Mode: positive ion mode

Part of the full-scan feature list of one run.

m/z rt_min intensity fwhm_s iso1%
594.877 3.95 2.0e4 2 80
597.609 3.95 1.1e4 2 -
597.358 3.95 8.8e3 2 -
787.160 3.95 8.0e3 2 147
787.836 3.95 7.5e3 2 -
595.631 3.95 7.1e3 2 -
801.833 3.95 9.0e3 2 120
606.636 3.95 8.1e3 2 -
760.582 3.96 2.7e4 21 -
607.374 3.96 2.5e4 2 -
606.135 3.96 2.3e4 2 -
605.884 3.96 2.2e4 2 80
607.124 3.96 2.0e4 2 81
782.564 3.96 1.3e4 18 -
608.619 3.96 1.1e4 2 -
608.367 3.96 9.4e3 2 68
399.769 3.96 8.3e3 21 -
607.877 3.96 7.9e3 2 -
601.877 3.96 6.9e3 2 -
617.142 3.96 3.2e4 2 -
618.382 3.96 3.0e4 2 -
616.890 3.96 2.5e4 2 79
618.129 3.96 2.2e4 2 76
618.880 3.96 8.8e3 2 -
612.880 3.96 8.4e3 2 -
498.308 3.96 6.8e3 2 -
818.166 3.96 6.6e3 2 112
816.842 3.97 1.1e4 2 -
619.374 3.97 9.2e3 2 -
628.150 3.97 3.3e4 2 -
629.137 3.97 2.5e4 2 87
841.450 3.97 1.7e4 4 -
619.626 3.97 1.2e4 2 -
831.516 3.97 1.2e4 2 75
507.115 3.97 1.1e4 2 -
786.598 3.97 1.1e4 17 45
628.651 3.97 1.0e4 2 -
946.565 3.97 9.5e3 3 -
506.914 3.97 9.3e3 2 -
833.172 3.97 8.2e3 3 -
623.889 3.97 8.0e3 2 -
508.110 3.97 6.8e3 2 -
507.908 3.97 6.1e3 2 -
833.504 3.97 6.0e3 1 -
506.125 3.97 5.7e3 2 -
629.392 3.98 2.8e4 2 -
627.898 3.98 2.4e4 2 105
797.112 3.98 2.2e4 4 -
946.432 3.98 1.2e4 2 -
630.378 3.98 1.2e4 2 -
639.153 3.98 3.6e4 2 -
640.395 3.98 3.1e4 2 -
638.904 3.98 2.8e4 2 94
640.141 3.98 2.4e4 2 84
797.162 3.98 2.1e4 3 -
841.337 3.98 1.8e4 4 -
515.920 3.98 1.6e4 2 -
639.658 3.98 1.4e4 2 -
630.636 3.98 1.4e4 2 -
845.857 3.98 1.2e4 2 107
515.719 3.98 1.2e4 2 -
847.843 3.98 1.0e4 2 -
516.123 3.98 1.0e4 2 -
516.916 3.98 1.0e4 2 -
640.897 3.98 9.9e3 2 -
634.895 3.98 9.8e3 2 -
641.888 3.98 9.4e3 2 -
516.722 3.98 8.7e3 2 -
514.731 3.98 7.5e3 2 -
524.724 3.99 2.2e4 2 -
721.289 3.99 2.1e4 3 -
757.306 3.99 1.9e4 3 -
688.550 3.99 1.6e4 3 -
641.637 3.99 1.5e4 2 -
525.916 3.99 9.7e3 2 -
514.932 3.99 8.8e3 2 -
645.653 3.99 8.1e3 1 -
512.515 3.99 7.2e3 2 -
517.113 3.99 7.0e3 1 -
650.162 3.99 4.2e4 2 -
651.400 3.99 3.6e4 2 36
649.911 3.99 2.9e4 2 103
651.150 3.99 2.8e4 2 90
524.526 3.99 1.8e4 2 -
652.647 3.99 1.8e4 2 -
757.409 3.99 1.7e4 2 -
860.867 3.99 1.7e4 3 -
523.740 3.99 1.6e4 2 -
650.664 3.99 1.5e4 2 -
890.770 3.99 1.5e4 3 -
524.930 3.99 1.5e4 2 -
525.520 3.99 1.3e4 2 -
651.900 3.99 1.3e4 2 99
523.534 3.99 1.1e4 2 -
523.936 3.99 1.0e4 2 -
862.186 3.99 9.8e3 1 -
521.319 3.99 9.6e3 2 -
520.333 3.99 9.6e3 2 -
645.904 3.99 8.9e3 2 -
529.133 3.99 8.1e3 2 -
521.120 3.99 7.8e3 2 -
658.399 3.99 7.2e3 2 -
862.848 3.99 7.1e3 2 -
521.522 3.99 6.9e3 2 -
661.171 4.00 4.7e4 2 -
662.406 4.00 4.4e4 2 -
533.535 4.00 3.3e4 2 -
533.733 4.00 2.5e4 2 -
532.543 4.00 2.4e4 1 -
532.741 4.00 1.8e4 2 -
661.672 4.00 1.8e4 2 -
534.726 4.00 1.4e4 1 -
529.922 4.00 1.1e4 2 -
656.912 4.00 1.1e4 2 -
533.933 4.00 9.0e3 1 -
876.208 4.00 7.2e3 2 -
534.107 4.00 6.3e3 1 -
522.317 4.00 5.8e3 2 -
673.162 4.00 3.9e4 2 91
542.335 4.00 3.8e4 2 -
660.921 4.00 3.3e4 2 110
662.155 4.00 3.2e4 2 101
543.334 4.00 2.4e4 2 -
541.552 4.00 2.4e4 2 -
534.528 4.00 2.3e4 2 -
890.885 4.00 2.0e4 4 -
534.329 4.00 2.0e4 2 -
672.680 4.00 2.0e4 2 -
875.207 4.00 1.6e4 2 124
663.903 4.00 1.6e4 2 -
538.932 4.00 1.6e4 2 -
532.339 4.00 1.5e4 2 -
538.731 4.00 1.3e4 2 -
876.863 4.00 1.2e4 2 141
656.659 4.00 7.4e3 1 -
891.234 4.00 7.0e3 2 -
800.473 4.00 6.2e3 3 -
673.416 4.01 5.7e4 2 -
672.428 4.01 4.4e4 2 -
542.135 4.01 3.9e4 2 -
542.537 4.01 3.2e4 2 -
541.345 4.01 3.0e4 3 -
674.657 4.01 2.5e4 3 -
673.916 4.01 2.3e4 2 -
541.145 4.01 2.2e4 2 -
543.534 4.01 2.0e4 2 -
889.881 4.01 1.7e4 2 144
674.907 4.01 1.7e4 2 -
891.535 4.01 1.6e4 2 109
542.739 4.01 1.5e4 2 -
537.940 4.01 1.5e4 2 -
667.918 4.01 1.4e4 2 -
544.327 4.01 1.3e4 2 -
541.748 4.01 1.1e4 2 -
272.933 4.01 6.2e3 8 -
198.939 4.01 1.4e4 1 -
231.908 4.01 7.3e3 35 -
684.420 4.02 5.3e4 2 -
550.154 4.02 5.3e4 2 -
550.940 4.02 4.7e4 2 -
682.928 4.02 4.5e4 2 113
551.344 4.02 4.3e4 2 -
549.953 4.02 3.9e4 2 -
552.137 4.02 3.8e4 2 -
684.172 4.02 3.7e4 2 99
550.352 4.02 3.2e4 2 -
551.938 4.02 2.8e4 2 -
683.682 4.02 2.3e4 2 -
904.557 4.02 2.1e4 2 150
546.746 4.02 1.9e4 2 -
684.922 4.02 1.7e4 2 -
551.545 4.02 1.7e4 2 -
547.737 4.02 1.6e4 2 -
906.217 4.02 1.6e4 2 99
547.936 4.02 1.4e4 2 -
678.671 4.02 1.1e4 2 -
560.942 4.03 5.8e4 2 -
559.159 4.03 5.8e4 2 -
693.937 4.03 5.5e4 2 112
558.757 4.03 5.1e4 2 -
695.175 4.03 4.8e4 2 104
560.741 4.03 4.2e4 2 -
561.142 4.03 3.7e4 2 -
696.670 4.03 3.2e4 2 -
694.688 4.03 3.2e4 2 -
919.232 4.03 3.0e4 2 156
560.348 4.03 2.9e4 2 -
685.665 4.03 2.7e4 2 -
555.552 4.03 2.5e4 1 -
559.358 4.03 2.5e4 2 -
695.927 4.03 2.4e4 2 -
696.924 4.03 2.2e4 2 -
921.555 4.03 2.2e4 2 -
920.891 4.03 2.2e4 2 -
561.343 4.03 1.8e4 2 -
690.898 4.03 1.5e4 3 -
573.730 4.03 1.4e4 2 -
564.926 4.03 9.5e3 2 -
697.902 4.03 8.7e3 1 -
670.402 4.03 6.9e3 3 -
232.135 4.03 6.0e3 2 -
569.547 4.03 6.1e4 2 -
706.182 4.03 5.6e4 2 105
704.942 4.03 5.4e4 2 121
569.155 4.03 5.1e4 2 46
569.948 4.03 5.0e4 2 -
565.346 4.03 3.3e4 2 45
933.912 4.03 3.1e4 2 173
935.567 4.03 3.0e4 1 120
706.935 4.03 2.9e4 2 -
568.162 4.03 2.8e4 2 -
707.427 4.03 2.6e4 2 100
570.529 4.03 2.3e4 2 -
564.158 4.03 2.0e4 2 -
570.930 4.03 1.8e4 2 -
557.540 4.03 1.8e4 1 -
701.188 4.03 1.3e4 1 -
571.525 4.03 7.4e3 1 -
705.699 4.04 3.6e4 2 -
718.687 4.04 3.5e4 2 -
565.549 4.04 2.3e4 2 50
700.932 4.04 1.6e4 3 -
574.931 4.04 1.5e4 2 -
579.730 4.04 1.3e4 2 -
570.328 4.04 1.2e4 2 -
579.134 4.04 1.1e4 2 -
571.130 4.04 1.1e4 2 -
937.885 4.04 1.0e4 2 -
708.659 4.04 9.0e3 1 -
567.128 4.04 7.2e3 1 -
577.959 4.04 5.1e4 2 -
573.162 4.04 4.6e4 2 -
576.972 4.04 4.5e4 2 -
574.153 4.04 4.1e4 1 -
948.586 4.04 3.7e4 2 175
573.951 4.04 3.5e4 1 -
572.960 4.04 3.2e4 1 -
573.362 4.04 3.1e4 2 -
950.242 4.04 3.1e4 1 145
718.434 4.04 3.0e4 2 -
578.951 4.04 2.8e4 1 -
574.352 4.04 2.8e4 2 60
711.944 4.04 2.3e4 2 -
578.154 4.04 1.9e4 2 -
591.138 4.04 1.7e4 1 -
562.945 4.04 1.5e4 1 -
579.932 4.04 1.2e4 1 -
712.917 4.04 1.1e4 1 -
580.331 4.04 1.0e4 2 -
722.421 4.04 9.8e3 2 -
692.421 4.04 9.6e3 2 -
255.945 4.04 9.3e3 14 -
574.726 4.04 8.2e3 2 -
585.775 4.05 5.9e4 2 -
963.261 4.05 5.0e4 2 168
581.969 4.05 4.9e4 2 -
729.689 4.05 4.7e4 2 -
582.957 4.05 4.5e4 2 59
728.948 4.05 3.9e4 2 -
964.914 4.05 3.7e4 2 161
582.757 4.05 3.4e4 2 -
722.949 4.05 2.8e4 2 -
579.533 4.05 2.8e4 2 -
581.762 4.05 2.6e4 2 -
588.136 4.05 2.6e4 2 55
966.897 4.05 2.3e4 1 -
588.540 4.05 2.2e4 2 -
598.563 4.05 1.8e4 2 -
722.695 4.05 1.4e4 1 128
587.937 4.05 1.4e4 2 -
719.914 4.05 1.2e4 1 -
590.336 4.05 1.1e4 2 -
583.532 4.05 1.1e4 1 -
724.437 4.05 1.1e4 1 -
732.677 4.05 9.9e3 1 -
721.669 4.05 9.1e3 2 -
710.165 4.05 7.1e3 2 -
596.563 4.05 4.5e4 2 -
979.589 4.05 4.3e4 2 132
591.963 4.05 3.5e4 1 57
729.437 4.05 3.4e4 2 101
596.942 4.05 3.0e4 2 -
597.342 4.05 2.9e4 2 -
733.956 4.05 2.4e4 2 -
595.768 4.05 2.3e4 1 -
607.566 4.05 2.2e4 1 -
607.365 4.05 2.0e4 2 -
582.363 4.05 1.8e4 3 -
730.921 4.05 1.4e4 2 -
596.742 4.05 1.4e4 1 -
724.172 4.05 1.3e4 2 -
598.944 4.05 1.3e4 1 -
714.434 4.05 1.3e4 3 -
588.736 4.05 1.3e4 1 -
592.334 4.05 1.2e4 2 -
731.175 4.05 1.2e4 2 -
590.771 4.06 5.5e4 2 -
977.937 4.06 5.3e4 2 162
591.764 4.06 5.0e4 2 54
740.695 4.06 4.8e4 2 -
590.977 4.06 4.0e4 2 -
740.941 4.06 3.7e4 1 -
597.144 4.06 3.6e4 1 -
590.571 4.06 3.3e4 2 -
580.557 4.06 2.5e4 1 -
606.148 4.06 2.3e4 2 -
585.965 4.06 2.3e4 2 -
734.209 4.06 1.8e4 2 -
981.568 4.06 1.8e4 2 -
592.541 4.06 1.8e4 2 -
499.805 4.06 1.7e4 1 -
499.634 4.06 1.6e4 2 -
599.144 4.06 1.6e4 1 -
607.948 4.06 1.5e4 1 -
597.542 4.06 1.5e4 2 -
741.927 4.06 1.5e4 1 -
743.182 4.06 1.4e4 1 -
580.756 4.06 1.3e4 1 -
498.976 4.06 1.3e4 1 -
593.742 4.06 1.3e4 1 -
601.144 4.06 1.2e4 2 -
741.676 4.06 1.2e4 2 -
733.703 4.06 1.1e4 1 -
491.640 4.06 9.6e3 2 -
761.219 4.06 6.1e4 2 145
992.609 4.06 5.6e4 2 153
751.702 4.06 5.2e4 2 -
749.721 4.06 5.1e4 2 -
600.567 4.06 4.9e4 2 -
750.962 4.06 4.3e4 2 -
600.366 4.06 4.2e4 2 -
605.963 4.06 3.8e4 2 -
600.769 4.06 3.6e4 2 -
751.452 4.06 3.4e4 2 124
599.375 4.06 3.4e4 1 -
613.378 4.06 3.3e4 2 -
507.141 4.06 3.0e4 2 -
744.959 4.06 2.7e4 3 -
995.267 4.06 2.5e4 1 -
506.976 4.06 2.5e4 1 71
506.315 4.06 2.2e4 2 -
606.347 4.06 2.1e4 2 -
601.344 4.06 1.9e4 2 60
605.547 4.06 1.8e4 2 -
608.945 4.06 1.8e4 2 59
504.136 4.06 1.6e4 1 -
500.640 4.06 1.5e4 2 -
606.745 4.06 1.4e4 1 -
754.184 4.06 1.4e4 1 -
995.921 4.06 1.4e4 1 145
760.727 4.07 5.8e4 2 -
608.584 4.07 5.6e4 2 -
762.700 4.07 5.2e4 1 -
609.174 4.07 4.6e4 1 -
609.571 4.07 4.4e4 1 -
513.654 4.07 4.3e4 2 -
608.178 4.07 4.1e4 2 -
514.483 4.07 3.6e4 2 -
603.580 4.07 3.1e4 2 -
514.313 4.07 3.1e4 2 115
617.757 4.07 2.6e4 2 -
601.768 4.07 2.3e4 2 -
506.147 4.07 2.3e4 1 -
616.560 4.07 1.9e4 2 -
765.446 4.07 1.7e4 1 -
507.804 4.07 1.7e4 1 -
754.436 4.07 1.7e4 1 -
752.936 4.07 1.7e4 1 -
513.000 4.07 1.7e4 1 -
503.477 4.07 1.6e4 1 -
617.186 4.07 6.0e4 2 -
614.177 4.07 5.2e4 1 -
554.246 4.07 5.2e4 2 -
617.975 4.07 4.9e4 1 -
761.964 4.07 4.7e4 2 -
622.185 4.07 4.4e4 2 -
766.972 4.07 2.9e4 2 -
513.822 4.07 2.9e4 2 -
626.562 4.07 2.9e4 2 -
598.167 4.07 2.8e4 2 -
521.327 4.07 2.8e4 2 -
515.310 4.07 2.8e4 2 -
510.646 4.07 2.7e4 2 -
510.815 4.07 2.6e4 2 -
511.646 4.07 2.6e4 2 -
618.958 4.07 2.2e4 1 -
846.944 4.07 2.2e4 2 -
627.361 4.07 2.0e4 2 -
517.503 4.07 1.9e4 1 -
615.156 4.07 1.9e4 2 -
614.351 4.07 1.9e4 2 -
763.946 4.07 1.9e4 1 -
756.945 4.07 1.5e4 1 -
765.192 4.07 1.5e4 2 -
615.555 4.07 1.5e4 1 -
618.752 4.07 1.3e4 1 -
611.148 4.07 1.1e4 1 -
622.981 4.08 6.0e4 2 -
773.719 4.08 5.6e4 2 -
520.824 4.08 5.0e4 2 102
